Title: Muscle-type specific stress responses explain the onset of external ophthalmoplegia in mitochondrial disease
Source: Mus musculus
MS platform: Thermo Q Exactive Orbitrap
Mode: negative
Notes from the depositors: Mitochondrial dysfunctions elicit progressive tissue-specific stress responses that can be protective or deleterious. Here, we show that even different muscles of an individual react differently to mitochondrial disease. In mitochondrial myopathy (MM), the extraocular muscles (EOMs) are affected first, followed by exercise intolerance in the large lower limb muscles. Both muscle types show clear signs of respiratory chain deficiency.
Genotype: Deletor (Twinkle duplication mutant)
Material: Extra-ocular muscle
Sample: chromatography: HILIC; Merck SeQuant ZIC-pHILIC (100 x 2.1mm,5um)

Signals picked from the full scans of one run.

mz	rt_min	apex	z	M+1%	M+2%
568.216	11.00	8.9e5	-	-	-
228.081	11.00	5.8e5	-	-	-
88.018	11.00	5.4e5	-	-	-
269.248	11.00	2.5e5	-	-	-
523.270	11.02	1.6e6	-	-	-
654.342	11.02	1.5e6	1	42	-
131.059	11.02	9.2e5	-	-	-
669.341	11.02	7.4e5	-	-	-
88.043	11.02	6.7e5	-	-	-
123.972	11.02	4.4e5	-	-	-
90.045	11.02	4.4e5	-	-	-
88.063	11.02	4.3e5	-	-	-
89.038	11.02	4.1e5	-	-	-
353.096	11.02	3.6e5	-	-	-
785.413	11.02	3.4e5	-	-	-
359.150	11.02	3.3e5	-	-	-
89.044	11.04	2.8e6	-	-	-
179.056	11.04	1.2e6	-	-	-
71.014	11.04	9.6e5	-	-	-
125.018	11.04	6.7e5	-	-	-
88.062	11.04	6.2e5	-	-	-
572.265	11.04	3.9e5	-	-	-
388.142	11.04	2.9e5	-	-	-
243.039	11.04	2.8e5	-	-	-
276.131	11.06	3.1e6	-	-	-
325.125	11.06	1.6e6	-	-	-
538.269	11.06	6.9e5	-	-	-
130.057	11.06	6.3e5	-	-	-
175.061	11.06	5.4e5	-	-	-
114.056	11.06	2.9e5	-	-	-
165.041	11.06	2.4e5	-	-	-
91.648	11.06	2.3e5	-	-	-
86.025	11.06	2.2e5	-	-	-
407.201	11.08	3.1e6	1	14	-
127.051	11.08	2.5e6	-	-	-
324.094	11.08	8.9e5	-	-	-
130.022	11.08	4.2e5	-	-	-
291.131	11.08	3.9e5	-	-	-
146.059	11.10	9.5e5	-	-	-
125.036	11.10	3.1e5	-	-	-
270.076	11.12	8.3e5	-	-	-
108.013	11.12	7.7e5	-	-	-
145.068	11.12	4.7e5	-	-	-
277.115	11.12	4.4e5	-	-	-
145.017	11.12	3.1e5	-	-	-
131.046	11.14	3.1e6	-	-	-
115.077	11.14	4.2e5	-	-	-
257.054	11.14	2.1e5	-	-	-
110.986	11.16	2.4e6	-	-	-
408.185	11.16	8.3e5	-	-	-
242.055	11.16	2.8e5	-	-	-
121.041	11.18	6.9e5	-	-	-
271.060	11.18	6.0e5	-	-	-
128.035	11.19	4.2e6	1	8	-
80.965	11.19	5.2e5	-	-	-
147.043	11.19	4.5e5	-	-	-
112.052	11.21	1.7e6	-	-	-
102.056	11.21	1.1e6	-	-	-
78.959	11.21	7.0e5	-	-	-
174.101	11.23	2.6e5	-	-	-
114.020	11.25	4.0e5	-	-	-
103.015	11.25	2.2e5	-	-	-
130.059	11.27	2.9e5	-	-	-
313.128	11.29	3.1e5	-	-	-
129.092	11.29	2.3e5	-	-	-
60.981	11.31	3.7e6	-	-	-
130.051	11.31	2.2e6	-	-	-
244.059	11.31	1.1e6	-	-	-
156.030	11.31	4.8e5	-	-	-
182.059	11.31	4.5e5	-	-	-
175.038	11.31	3.5e5	-	-	-
299.056	11.31	3.4e5	-	-	-
58.029	11.31	2.4e5	-	-	-
60.989	11.33	1.2e6	-	-	-
272.054	11.37	3.1e5	-	-	-
350.114	11.37	2.9e5	-	-	-
160.062	11.41	1.1e6	-	-	-
80.975	11.43	4.6e6	-	-	-
103.040	11.43	2.5e5	-	-	-
131.035	11.45	3.3e6	-	-	-
87.009	11.45	7.6e5	-	-	-
156.013	11.45	3.2e5	-	-	-
191.020	11.48	3.2e6	1	10	-
60.988	11.48	1.4e6	-	-	-
165.041	11.48	2.9e5	-	-	-
269.248	11.48	2.6e5	-	-	-
226.097	11.48	1.9e5	-	-	-
209.030	11.50	1.5e6	-	-	-
363.033	11.50	4.6e5	-	-	-
162.957	11.52	4.9e6	-	-	-
161.046	11.52	1.6e6	-	-	-
115.004	11.52	4.5e5	-	-	-
296.031	11.52	2.3e5	-	-	-
558.066	11.54	5.0e6	1	20	5
78.959	11.54	2.3e6	-	-	-
291.012	11.54	6.3e5	-	-	-
214.012	11.54	4.0e5	-	-	-
397.113	11.54	2.8e5	-	-	-
273.038	11.58	1.1e6	-	-	-
278.529	11.58	1.0e6	-	-	-
304.044	11.58	7.9e5	-	-	-
381.044	11.58	3.7e5	-	-	-
104.036	11.60	2.3e6	-	-	-
82.979	11.60	6.5e5	-	-	-
343.020	11.62	3.4e6	1	8	-
244.939	11.62	1.7e6	-	-	-
94.981	11.62	1.4e6	-	-	-
222.923	11.62	7.5e5	-	-	-
158.952	11.62	6.9e5	-	-	-
487.100	11.64	1.0e6	-	-	-
334.971	11.64	8.5e5	-	-	-
274.104	11.64	2.8e5	-	-	-
80.995	11.64	2.4e5	-	-	-
286.895	11.64	2.1e5	-	-	-
117.020	11.66	4.3e6	-	-	-
310.994	11.66	4.7e5	-	-	-
115.040	11.66	4.1e5	-	-	-
401.026	11.68	5.8e5	-	-	-
207.015	11.68	3.1e5	-	-	-
59.997	11.68	2.1e5	-	-	-
90.028	11.70	8.6e5	-	-	-
495.042	11.70	4.8e5	-	-	-
59.997	11.70	2.9e5	-	-	-
323.029	11.72	4.6e6	1	13	-
74.025	11.72	3.2e6	-	-	-
606.075	11.72	2.2e6	1	21	-
273.001	11.72	6.1e5	-	-	-
230.015	11.72	3.6e5	-	-	-
405.011	11.74	8.8e5	-	-	-
302.534	11.74	7.1e5	-	-	-
423.091	11.74	5.0e5	-	-	-
300.049	11.74	4.9e5	-	-	-
313.044	11.74	4.6e5	-	-	-
90.972	11.74	3.9e5	-	-	-
213.078	11.74	2.5e5	-	-	-
256.070	11.74	2.2e5	-	-	-
250.973	11.76	1.8e6	-	-	-
341.004	11.76	1.4e6	-	-	-
211.001	11.76	3.4e5	-	-	-
258.038	11.78	3.8e5	-	-	-
143.035	11.78	2.7e5	-	-	-
103.041	11.78	2.6e5	-	-	-
174.088	11.80	3.3e6	1	8	-
131.083	11.80	1.5e6	-	-	-
332.955	11.80	2.0e5	-	-	-
129.019	11.81	2.5e6	-	-	-
73.030	11.83	3.4e6	-	-	-
338.989	11.85	3.6e6	-	-	-
99.009	11.85	7.6e5	-	-	-
117.024	11.85	3.8e5	-	-	-
116.986	11.85	2.8e5	-	-	-
190.973	11.85	2.6e5	-	-	-
341.109	11.87	1.6e6	-	-	-
361.018	11.87	8.1e5	-	-	-
317.028	11.87	7.9e5	-	-	-
379.028	11.87	7.4e5	-	-	-
166.029	11.87	4.1e5	-	-	-
221.067	11.87	3.8e5	-	-	-
166.054	11.87	3.8e5	-	-	-
511.106	11.87	3.4e5	-	-	-
233.078	11.89	2.5e5	-	-	-
59.025	11.89	1.7e5	-	-	-
179.056	11.91	6.2e5	-	-	-
239.115	11.91	5.6e5	-	-	-
60.996	11.93	2.9e6	-	-	-
517.037	11.93	8.3e5	-	-	-
134.047	11.93	3.4e5	-	-	-
61.006	11.95	3.8e6	-	-	-
61.006	11.95	3.6e6	-	-	-
84.009	11.95	8.6e5	-	-	-
342.113	11.95	2.7e5	-	-	-
535.047	11.95	2.6e5	-	-	-
91.029	11.95	2.2e5	-	-	-
429.022	11.97	7.5e5	-	-	-
689.159	11.97	5.1e5	-	-	-
347.215	11.97	3.3e5	-	-	-
74.994	11.97	2.6e5	-	-	-
228.028	11.97	2.2e5	-	-	-
239.034	11.99	8.4e5	-	-	-
173.515	11.99	3.0e5	-	-	-
695.090	12.01	5.4e6	1	28	8
267.073	12.01	1.2e6	-	-	-
399.010	12.01	1.0e6	-	-	-
177.040	12.01	5.3e5	-	-	-
138.980	12.01	2.0e5	-	-	-
577.060	12.03	9.2e5	-	-	-
135.031	12.03	6.3e5	-	-	-
459.031	12.03	4.8e5	-	-	-
91.649	12.03	1.8e5	-	-	-
369.022	12.05	4.8e6	1	16	-
717.071	12.05	5.2e5	-	-	-
145.014	12.05	4.8e5	-	-	-
103.004	12.07	3.5e6	-	-	-
391.004	12.07	5.6e5	-	-	-
98.967	12.07	2.7e5	-	-	-
100.986	12.11	2.5e6	-	-	-
59.014	12.11	2.3e6	-	-	-
148.965	12.11	4.1e5	-	-	-
140.012	12.15	4.6e6	-	-	-
230.015	12.15	3.6e5	-	-	-
133.014	12.16	3.9e6	-	-	-
322.045	12.18	7.6e5	-	-	-
86.025	12.18	1.6e5	-	-	-
60.942	12.20	5.3e5	-	-	-
161.994	12.20	4.7e5	-	-	-
61.056	12.20	3.9e5	-	-	-
237.124	12.20	3.0e5	-	-	-
333.059	12.22	1.4e6	-	-	-
269.249	12.22	2.7e5	-	-	-
190.973	12.24	7.3e5	-	-	-
59.985	12.24	2.3e5	-	-	-
130.087	12.26	6.8e5	-	-	-
261.027	12.26	2.9e5	-	-	-
115.004	12.28	5.2e6	-	-	-
56.996	12.28	3.1e6	-	-	-
60.930	12.28	3.8e5	-	-	-
212.955	12.28	3.6e5	-	-	-
78.959	12.30	1.6e6	-	-	-
445.053	12.32	6.9e5	-	-	-
154.996	12.34	2.0e6	-	-	-
132.972	12.34	9.0e5	-	-	-
504.165	12.34	5.8e5	-	-	-
124.007	12.34	4.5e5	-	-	-
72.993	12.34	4.4e5	-	-	-
133.009	12.36	1.6e6	-	-	-
133.055	12.36	1.0e6	-	-	-
133.018	12.36	9.8e5	-	-	-
74.994	12.36	1.7e5	-	-	-
71.014	12.38	2.7e6	-	-	-
135.018	12.38	1.9e6	-	-	-
281.004	12.38	8.3e5	-	-	-
132.975	12.38	7.9e5	-	-	-
176.936	12.38	6.9e5	-	-	-
194.989	12.38	5.6e5	-	-	-
252.973	12.38	5.3e5	-	-	-
314.905	12.38	5.0e5	-	-	-
274.955	12.38	3.2e5	-	-	-
133.005	12.38	2.7e5	-	-	-
60.980	12.40	4.8e6	-	-	-
133.019	12.40	1.3e6	-	-	-
133.021	12.40	1.0e6	-	-	-
357.000	12.40	1.0e6	-	-	-
378.981	12.40	8.4e5	-	-	-
260.026	12.40	7.9e5	-	-	-
133.022	12.40	4.6e5	-	-	-
220.983	12.40	4.4e5	-	-	-
260.960	12.40	3.4e5	-	-	-
601.139	12.40	2.1e5	-	-	-
91.649	12.40	1.9e5	-	-	-
503.162	12.42	1.9e6	-	-	-
341.109	12.42	4.4e5	-	-	-
289.033	12.42	3.8e5	-	-	-
136.986	12.42	3.8e5	-	-	-
98.974	12.42	3.3e5	-	-	-
194.947	12.44	2.1e6	-	-	-
238.910	12.44	9.2e5	-	-	-
336.887	12.44	3.0e5	-	-	-
128.035	12.44	2.6e5	-	-	-
98.967	12.44	2.1e5	-	-	-
78.959	12.46	2.8e6	-	-	-
160.962	12.46	9.9e5	-	-	-
405.102	12.46	3.0e5	-	-	-
400.963	12.46	2.9e5	-	-	-
358.869	12.46	2.4e5	-	-	-
118.952	12.48	4.5e6	-	-	-
220.900	12.48	9.0e5	-	-	-
216.928	12.50	2.2e6	-	-	-
198.918	12.50	6.9e5	-	-	-
300.885	12.50	5.7e5	-	-	-
425.080	12.50	3.6e5	-	-	-
180.952	12.52	1.3e6	-	-	-
366.857	12.52	2.6e5	-	-	-
136.962	12.54	2.0e6	-	-	-
380.852	12.54	2.6e5	-	-	-
260.892	12.56	1.1e6	-	-	-
147.030	12.56	3.1e5	-	-	-
224.916	12.57	4.1e6	-	-	-
202.934	12.57	7.9e5	-	-	-
60.980	12.59	4.3e6	-	-	-
264.908	12.59	1.5e6	-	-	-
84.009	12.59	1.1e6	-	-	-
330.880	12.59	8.6e5	-	-	-
135.030	12.59	6.3e5	-	-	-
308.898	12.59	6.3e5	-	-	-
207.015	12.61	3.4e5	-	-	-
198.937	12.61	3.1e5	-	-	-
158.948	12.61	2.1e5	-	-	-
320.997	12.65	8.2e5	-	-	-
180.522	12.65	5.5e5	-	-	-
129.019	12.65	2.0e5	-	-	-
144.975	12.67	2.7e6	-	-	-
201.038	12.67	2.5e6	-	-	-
299.015	12.67	1.3e6	-	-	-
94.981	12.67	1.2e6	-	-	-
241.030	12.67	1.1e6	-	-	-
161.046	12.67	5.6e5	-	-	-
406.015	12.67	3.9e5	-	-	-
263.038	12.69	2.0e6	-	-	-
285.020	12.69	1.0e6	-	-	-
219.049	12.69	4.9e5	-	-	-
213.078	12.69	2.3e5	-	-	-
103.015	12.69	2.0e5	-	-	-
362.051	12.71	1.9e6	-	-	-
245.028	12.71	1.4e6	-	-	-
154.062	12.71	7.7e5	-	-	-
384.033	12.71	6.6e5	-	-	-
359.120	12.71	6.0e5	-	-	-
101.989	12.71	2.7e5	-	-	-
378.981	12.75	7.3e5	-	-	-
356.999	12.75	5.4e5	-	-	-
151.540	12.75	2.3e5	-	-	-
325.066	12.77	1.8e6	1	15	-
220.983	12.77	1.6e6	-	-	-
190.973	12.77	4.5e5	-	-	-
242.965	12.77	4.0e5	-	-	-
324.968	12.77	3.6e5	-	-	-
453.012	12.77	2.5e5	-	-	-
281.004	12.79	2.1e6	-	-	-
212.955	12.79	1.6e6	-	-	-
285.073	12.79	8.8e5	-	-	-
130.033	12.79	6.6e5	-	-	-
386.969	12.79	5.1e5	-	-	-
408.951	12.79	3.4e5	-	-	-
369.030	12.79	3.2e5	-	-	-
326.948	12.79	3.0e5	-	-	-
138.980	12.79	2.9e5	-	-	-
60.021	12.79	2.7e5	-	-	-
160.962	12.81	3.3e6	-	-	-
151.038	12.81	1.9e6	-	-	-
347.048	12.81	7.0e5	-	-	-
364.987	12.81	3.7e5	-	-	-
195.987	12.81	3.6e5	-	-	-
262.993	12.81	2.0e5	-	-	-
665.215	12.83	7.0e5	-	-	-
60.955	12.85	2.7e5	-	-	-
78.959	12.87	1.3e6	-	-	-
436.844	12.87	4.3e5	-	-	-
96.989	12.87	2.7e5	-	-	-
184.968	12.89	4.4e6	-	-	-
611.147	12.89	6.1e5	-	-	-
250.939	12.89	5.6e5	-	-	-
100.002	12.89	5.5e5	-	-	-
506.832	12.89	3.7e5	-	-	-
162.957	12.89	2.9e5	-	-	-
633.128	12.89	2.4e5	-	-	-
272.922	12.91	2.5e6	-	-	-
60.988	12.91	1.8e6	-	-	-
305.069	12.91	8.1e5	-	-	-
370.873	12.91	5.6e5	-	-	-
80.012	12.95	3.9e6	-	-	-
140.978	12.95	1.5e6	-	-	-
145.984	12.95	9.1e5	-	-	-
268.924	12.95	4.3e5	-	-	-
91.649	12.95	1.9e5	-	-	-
206.950	12.97	3.1e6	-	-	-
334.896	12.97	2.0e6	-	-	-
400.868	12.97	1.4e6	-	-	-
378.886	12.97	4.9e5	-	-	-
356.904	12.99	9.8e5	-	-	-
440.860	12.99	4.5e5	-	-	-
484.850	12.99	3.0e5	-	-	-
294.904	13.00	3.7e6	-	-	-
312.914	13.00	1.0e6	-	-	-
124.002	13.00	9.7e5	-	-	-
144.975	13.02	3.4e6	-	-	-
440.886	13.02	4.2e5	-	-	-
347.886	13.02	3.5e5	-	-	-
367.882	13.02	2.7e5	-	-	-
222.915	13.04	3.1e5	-	-	-
156.943	13.06	4.4e5	-	-	-
254.981	13.06	3.8e5	-	-	-
176.044	13.06	1.9e5	-	-	-
59.985	13.08	2.4e5	-	-	-
162.956	13.14	2.5e5	-	-	-
59.025	13.14	1.6e5	-	-	-
62.013	13.18	2.4e5	-	-	-
133.014	13.22	2.2e6	-	-	-
117.020	13.22	5.4e5	-	-	-
102.990	13.22	1.8e5	-	-	-
184.986	13.26	2.1e5	-	-	-
75.009	13.30	3.4e5	-	-	-
140.978	13.32	7.5e5	-	-	-
154.062	13.32	6.6e5	-	-	-
237.124	13.32	2.2e5	-	-	-
56.996	13.34	5.0e6	-	-	-
310.878	13.34	3.7e5	-	-	-
60.988	13.40	1.4e6	-	-	-
244.906	13.40	6.8e5	-	-	-
59.985	13.40	3.7e5	-	-	-
61.057	13.40	3.5e5	-	-	-
102.056	13.40	3.2e5	-	-	-
140.966	13.40	2.3e5	-	-	-
122.968	13.44	2.6e6	-	-	-
213.078	13.44	2.0e5	-	-	-
88.988	13.46	3.5e5	-	-	-
204.913	13.48	2.1e6	-	-	-
173.009	13.50	1.2e6	-	-	-
158.935	13.50	7.1e5	-	-	-
129.019	13.50	5.7e5	-	-	-
224.906	13.50	2.0e5	-	-	-
